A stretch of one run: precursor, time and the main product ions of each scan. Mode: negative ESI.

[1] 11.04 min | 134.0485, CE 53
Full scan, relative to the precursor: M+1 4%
[71.0143, 11]
[72.0175, 19]
[92.0265, 14]
[107.0377, 37]
[109.8586, 15]
[116.0083, 27]
[134.0486, 100]

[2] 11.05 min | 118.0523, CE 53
[72.0093, 60]
[74.0249, 100]
[91.9895, 21]
[118.0525, 37]

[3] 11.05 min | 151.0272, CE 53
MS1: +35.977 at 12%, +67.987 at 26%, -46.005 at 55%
[55.1242, 26]
[64.7685, 28]
[70.8056, 28]
[74.4329, 27]
[98.2286, 30]
[108.0217, 72]
[109.8594, 31]
[146.6072, 35]
[151.0275, 100]

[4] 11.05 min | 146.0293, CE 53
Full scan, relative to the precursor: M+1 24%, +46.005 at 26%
[60.0813, 84]
[61.0121, 80]
[90.9517, 73]
[138.9851, 100]

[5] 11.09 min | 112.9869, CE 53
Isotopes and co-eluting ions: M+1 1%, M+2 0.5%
[68.9958, 100]
[69.9551, 2]
[77.9256, 1]
[95.0065, 2]
[97.0407, 1]
[112.9870, 3]

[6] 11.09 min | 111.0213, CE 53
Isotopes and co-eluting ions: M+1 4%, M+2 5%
[64.9343, 4]
[85.0437, 5]
[91.9909, 6]
[111.0214, 100]

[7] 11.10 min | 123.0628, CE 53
[75.0132, 56]
[77.0288, 100]
[79.9579, 6]
[91.9922, 6]
[93.9612, 5]
[123.0628, 35]

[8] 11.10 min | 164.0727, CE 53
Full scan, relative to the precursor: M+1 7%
[72.0096, 60]
[74.0253, 30]
[118.0531, 57]
[147.0470, 100]
[164.0735, 41]

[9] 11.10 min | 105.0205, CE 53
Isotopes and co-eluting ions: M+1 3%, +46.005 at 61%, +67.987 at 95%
[59.0140, 58]
[59.0613, 10]
[72.9937, 48]
[75.0094, 38]
[105.0206, 100]

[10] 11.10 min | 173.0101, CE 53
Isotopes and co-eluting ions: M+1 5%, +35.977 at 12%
[71.0141, 71]
[76.9702, 33]
[91.9904, 29]
[129.1055, 23]
[154.9488, 100]

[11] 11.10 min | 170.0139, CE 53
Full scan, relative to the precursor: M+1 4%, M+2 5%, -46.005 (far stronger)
[51.9325, 3]
[59.9921, 3]
[63.9815, 3]
[69.9934, 3]
[79.9576, 25]
[80.9657, 100]
[91.9923, 4]
[110.1013, 3]
[170.0142, 9]

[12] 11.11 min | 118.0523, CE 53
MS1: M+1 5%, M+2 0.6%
[72.0094, 60]
[73.0127, 55]
[74.0250, 87]
[75.0283, 100]
[91.9908, 31]

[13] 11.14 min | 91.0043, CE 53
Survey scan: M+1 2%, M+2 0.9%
[51.3592, 100]
[53.8291, 94]
[63.0956, 86]
[76.7748, 90]
[85.1061, 91]

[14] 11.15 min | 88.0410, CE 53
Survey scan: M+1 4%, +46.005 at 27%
[52.7096, 1]
[53.1020, 2]
[55.6261, 2]
[57.3818, 1]
[64.6119, 2]
[70.4312, 2]
[71.8747, 2]
[82.1665, 2]
[88.0410, 100]

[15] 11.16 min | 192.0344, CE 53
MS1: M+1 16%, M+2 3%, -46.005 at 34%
[61.0098, 36]
[79.9579, 100]
[91.9930, 68]
[141.0128, 43]

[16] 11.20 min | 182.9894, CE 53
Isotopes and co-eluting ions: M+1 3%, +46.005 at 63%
[68.9959, 100]
[112.9871, 23]

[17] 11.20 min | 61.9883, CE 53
[61.9883, 100]

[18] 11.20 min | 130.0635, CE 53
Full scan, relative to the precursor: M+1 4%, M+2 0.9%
[88.0411, 100]

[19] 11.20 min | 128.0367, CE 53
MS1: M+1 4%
[60.8258, 6]
[72.1696, 8]
[80.1323, 9]
[83.2223, 7]
[89.6008, 8]
[91.9894, 13]
[111.8065, 7]
[128.0368, 100]

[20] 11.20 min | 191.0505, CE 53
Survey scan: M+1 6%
[54.5980, 25]
[56.1741, 23]
[57.7833, 27]
[91.9912, 50]
[113.0736, 100]
[113.7543, 34]
[145.4268, 33]
[151.0660, 31]
[166.6734, 31]
[173.2894, 37]

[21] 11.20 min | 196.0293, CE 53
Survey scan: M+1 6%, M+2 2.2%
[69.0259, 3]
[79.9578, 100]
[80.9656, 21]
[91.9887, 6]
[91.9943, 5]
[124.0088, 20]
[136.0093, 4]
[163.0633, 3]
[166.0195, 7]
[187.1896, 3]
[196.0294, 4]

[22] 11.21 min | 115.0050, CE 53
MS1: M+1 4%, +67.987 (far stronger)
[51.2035, 61]
[60.0648, 64]
[62.0212, 82]
[71.0140, 100]
[88.1385, 76]

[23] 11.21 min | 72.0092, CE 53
[61.6307, 96]
[66.4315, 100]

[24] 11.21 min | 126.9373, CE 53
[63.0952, 15]
[78.0537, 16]
[82.9466, 100]

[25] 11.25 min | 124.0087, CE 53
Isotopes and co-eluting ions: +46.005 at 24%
[79.9578, 100]
[91.9889, 10]
[91.9937, 13]
[108.0630, 9]
[124.0089, 40]

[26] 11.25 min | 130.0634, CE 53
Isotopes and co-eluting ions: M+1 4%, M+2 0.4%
[52.9375, 2]
[88.0411, 61]
[89.0443, 100]
[91.9933, 3]

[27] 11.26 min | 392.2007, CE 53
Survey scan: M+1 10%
[72.1047, 1]
[87.1184, 1]
[88.0411, 100]
[91.9894, 3]
[107.0165, 2]
[123.9380, 2]
[130.0635, 7]
[174.9728, 2]

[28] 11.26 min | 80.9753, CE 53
[51.2063, 78]
[55.6782, 78]
[64.0305, 90]
[67.4992, 86]
[69.3206, 100]
[78.4669, 93]

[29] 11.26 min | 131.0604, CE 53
[53.0837, 1]
[71.9238, 1]
[78.9388, 1]
[88.0411, 49]
[89.0445, 100]
[91.9913, 2]

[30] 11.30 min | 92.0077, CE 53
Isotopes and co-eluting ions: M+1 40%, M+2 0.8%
[53.5928, 98]
[64.7222, 100]

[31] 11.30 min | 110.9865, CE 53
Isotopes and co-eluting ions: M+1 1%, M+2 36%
[78.9595, 100]
[110.9868, 2]

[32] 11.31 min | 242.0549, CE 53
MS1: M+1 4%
[62.9640, 1]
[78.9595, 100]
[88.0411, 1]
[91.9918, 2]
[110.9867, 6]
[140.1814, 1]

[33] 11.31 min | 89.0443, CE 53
[65.4392, 44]
[71.0140, 100]
[72.4445, 45]
[82.2401, 42]
[86.7206, 52]
[87.0092, 70]

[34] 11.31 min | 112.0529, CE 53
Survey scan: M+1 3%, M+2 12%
[78.9596, 82]
[79.9637, 8]
[91.9925, 17]
[96.0211, 11]
[97.0291, 20]
[112.0531, 100]

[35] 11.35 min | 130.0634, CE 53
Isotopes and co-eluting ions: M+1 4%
[61.0491, 19]
[84.8891, 19]
[86.0280, 17]
[90.0456, 35]
[90.8704, 20]
[91.9916, 100]
[92.1202, 18]

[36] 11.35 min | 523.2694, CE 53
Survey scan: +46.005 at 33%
[91.9914, 72]
[172.8172, 74]
[186.1560, 75]
[416.2978, 75]
[445.0460, 100]

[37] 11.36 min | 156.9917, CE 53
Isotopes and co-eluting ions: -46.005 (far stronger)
[78.9595, 100]
[89.0715, 1]
[91.9890, 2]
[91.9937, 2]
[110.9867, 9]

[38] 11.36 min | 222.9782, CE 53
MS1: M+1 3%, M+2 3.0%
[61.9041, 2]
[78.9595, 100]
[91.9897, 3]
[110.9866, 8]

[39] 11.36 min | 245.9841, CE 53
[61.9884, 100]
[78.9596, 96]
[91.9925, 7]
[228.2360, 6]

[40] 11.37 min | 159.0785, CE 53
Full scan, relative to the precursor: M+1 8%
[51.1927, 62]
[57.2816, 57]
[57.7473, 56]
[61.4638, 61]
[74.2327, 65]
[91.9937, 81]
[159.0787, 100]

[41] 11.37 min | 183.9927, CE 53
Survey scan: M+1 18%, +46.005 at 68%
[57.9267, 29]
[61.3539, 25]
[62.4774, 26]
[66.8413, 30]
[68.9959, 100]
[69.5091, 28]
[69.9993, 63]
[74.5254, 34]
[74.8220, 26]
[85.4371, 37]
[88.2503, 31]
[96.8164, 31]
[101.7196, 33]
[177.3884, 38]
[177.4491, 33]

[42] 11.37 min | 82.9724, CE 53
[66.9592, 100]
[69.0022, 41]

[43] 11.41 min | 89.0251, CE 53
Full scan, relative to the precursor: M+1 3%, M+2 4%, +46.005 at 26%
[50.9866, 1]
[71.0141, 4]
[87.0094, 2]
[89.0252, 100]

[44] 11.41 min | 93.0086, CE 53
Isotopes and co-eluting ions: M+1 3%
[62.9788, 46]
[65.0146, 52]
[93.0104, 100]

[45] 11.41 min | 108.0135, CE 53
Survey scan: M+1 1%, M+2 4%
[61.9885, 1]
[63.9625, 100]
[64.9703, 5]
[108.0137, 2]

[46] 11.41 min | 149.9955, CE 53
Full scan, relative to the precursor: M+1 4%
[56.9367, 33]
[71.0487, 39]
[75.0256, 53]
[91.9882, 65]
[91.9930, 46]
[98.8558, 52]
[149.9959, 100]

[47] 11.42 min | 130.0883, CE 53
[88.0410, 100]
[91.9910, 2]
[115.1193, 2]
[130.0886, 6]

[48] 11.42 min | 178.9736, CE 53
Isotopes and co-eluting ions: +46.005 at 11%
[56.9825, 5]
[63.8992, 4]
[78.9594, 100]
[91.9923, 12]
[110.9864, 8]

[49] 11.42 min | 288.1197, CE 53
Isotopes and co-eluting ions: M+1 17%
[63.9448, 61]
[84.9128, 60]
[91.9923, 100]
[99.9209, 73]
[119.9629, 62]
[218.7816, 71]
[235.0662, 81]
[288.1224, 95]

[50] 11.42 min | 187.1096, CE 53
[60.0849, 66]
[91.9922, 100]
[107.1213, 64]
[131.0297, 68]
[140.1250, 65]

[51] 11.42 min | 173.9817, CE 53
[54.9222, 9]
[61.9883, 100]
[78.9596, 11]
[90.9351, 10]
[91.9896, 14]
[91.9944, 12]
[104.9099, 11]

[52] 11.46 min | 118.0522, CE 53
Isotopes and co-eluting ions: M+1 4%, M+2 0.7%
[72.0092, 48]
[74.0250, 100]
[118.0525, 30]

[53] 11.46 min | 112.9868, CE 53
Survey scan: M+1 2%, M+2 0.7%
[68.9958, 100]
[80.9638, 4]
[91.9905, 2]
[112.9869, 5]

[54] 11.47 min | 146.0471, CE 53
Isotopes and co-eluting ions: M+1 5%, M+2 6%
[54.9990, 70]
[79.5076, 85]
[96.0089, 100]
[134.4257, 95]

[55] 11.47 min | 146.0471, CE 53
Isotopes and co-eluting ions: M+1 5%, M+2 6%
[61.9884, 100]
[66.9051, 19]
[91.9935, 24]
[103.0606, 87]
[129.0401, 44]

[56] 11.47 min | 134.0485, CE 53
[72.0175, 34]
[98.0178, 39]
[107.0377, 52]
[116.0091, 65]
[134.0494, 100]

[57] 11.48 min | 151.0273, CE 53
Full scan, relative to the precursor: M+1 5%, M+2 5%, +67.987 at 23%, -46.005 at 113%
[91.9920, 50]
[108.0216, 75]
[121.1302, 33]
[126.0701, 40]
[151.0275, 100]

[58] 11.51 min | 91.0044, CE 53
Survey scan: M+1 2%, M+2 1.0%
[56.7816, 75]
[87.5960, 100]

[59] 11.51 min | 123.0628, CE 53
[50.0278, 9]
[62.9359, 10]
[75.0132, 28]
[77.0288, 100]
[91.9910, 18]
[116.0228, 12]
[123.0630, 33]

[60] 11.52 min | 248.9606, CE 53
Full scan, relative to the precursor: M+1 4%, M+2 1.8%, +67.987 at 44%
[70.0138, 3]
[84.9916, 7]
[86.0507, 2]
[91.9932, 4]
[112.9872, 100]

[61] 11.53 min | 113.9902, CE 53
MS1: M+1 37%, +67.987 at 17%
[52.7904, 75]
[60.1770, 79]
[87.5138, 77]
[91.9895, 100]
[102.3111, 76]
[107.8873, 81]

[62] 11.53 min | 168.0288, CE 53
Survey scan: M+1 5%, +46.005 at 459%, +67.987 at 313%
[88.1212, 15]
[91.9926, 17]
[100.0415, 57]
[123.1118, 16]
[130.0962, 15]
[168.0288, 100]

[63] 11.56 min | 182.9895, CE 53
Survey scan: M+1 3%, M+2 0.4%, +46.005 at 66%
[68.9958, 100]
[91.9909, 2]
[112.9871, 21]

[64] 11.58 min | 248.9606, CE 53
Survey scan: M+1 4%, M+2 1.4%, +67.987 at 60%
[83.0134, 34]
[91.9885, 100]
[91.9947, 65]
[112.9871, 66]
[167.9385, 31]
[232.9863, 32]

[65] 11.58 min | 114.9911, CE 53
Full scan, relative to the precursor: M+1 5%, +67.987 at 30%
[54.1514, 81]
[55.1416, 80]
[56.7970, 91]
[61.8185, 87]
[81.8945, 98]
[90.3569, 100]

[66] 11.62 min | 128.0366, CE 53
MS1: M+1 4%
[52.2194, 9]
[56.7614, 8]
[63.6767, 9]
[71.8571, 10]
[77.7549, 9]
[79.3794, 9]
[88.2902, 9]
[91.9915, 34]
[94.9165, 10]
[105.2532, 9]
[128.0368, 100]

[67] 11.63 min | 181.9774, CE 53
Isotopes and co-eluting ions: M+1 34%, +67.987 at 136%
[55.4291, 23]
[74.4262, 28]
[91.9912, 100]
[99.7440, 31]
[108.6576, 32]
[113.9901, 55]
[149.1446, 33]

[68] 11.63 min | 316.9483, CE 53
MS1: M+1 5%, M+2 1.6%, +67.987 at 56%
[91.9911, 100]
[111.1384, 14]
[112.9874, 25]
[113.9902, 23]
[151.0302, 16]

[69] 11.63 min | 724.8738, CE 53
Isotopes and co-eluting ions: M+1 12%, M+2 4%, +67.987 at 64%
[84.9915, 8]
[91.9905, 17]
[112.9871, 100]
[217.1500, 6]
[452.9246, 10]
[473.0641, 6]
[588.9033, 16]

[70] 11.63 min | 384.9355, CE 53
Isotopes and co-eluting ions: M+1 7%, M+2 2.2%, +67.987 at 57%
[91.9929, 100]
[112.9874, 52]
[113.9909, 42]
[121.1085, 28]
[203.0862, 29]
[225.0102, 26]

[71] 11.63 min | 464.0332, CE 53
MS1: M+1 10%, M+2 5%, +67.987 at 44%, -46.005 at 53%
[72.0093, 32]
[74.9032, 29]
[86.9915, 30]
[91.9879, 49]
[91.9938, 75]
[100.0051, 31]
[100.0412, 38]
[128.0365, 100]
[150.0188, 55]
[160.0089, 39]
[167.0448, 60]
[181.9906, 40]
[304.0536, 88]
[357.8343, 30]
[418.0292, 76]
[459.2764, 35]

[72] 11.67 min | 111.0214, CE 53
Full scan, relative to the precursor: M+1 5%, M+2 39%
[57.9855, 4]
[78.9595, 100]
[91.9878, 11]
[91.9940, 14]
[111.0214, 20]

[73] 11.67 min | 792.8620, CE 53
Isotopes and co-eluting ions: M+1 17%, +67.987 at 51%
[91.9910, 13]
[112.9873, 100]
[125.1255, 10]
[136.1113, 10]
[150.9460, 9]
[175.1841, 10]
[271.0572, 11]
[357.2212, 11]
[656.8812, 11]

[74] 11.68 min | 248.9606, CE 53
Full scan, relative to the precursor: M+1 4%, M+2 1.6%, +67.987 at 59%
[58.7774, 93]
[60.4749, 81]
[68.9958, 95]
[77.8714, 81]
[82.0923, 81]
[129.2924, 94]
[137.3883, 94]
[165.6659, 100]

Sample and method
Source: Mus musculus
Mass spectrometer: Thermo Q Exactive Orbitrap
Run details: dose: 3 µg per mouse; material: duodenum intestinal content; time: 4 h after injection; treatment: intracerebroventricular leptin; sample source: Intestinal content; chromatography: HILIC; Merck SeQuant ZIC-HILIC (150 x 2.1 mm, 5 µm)
Project: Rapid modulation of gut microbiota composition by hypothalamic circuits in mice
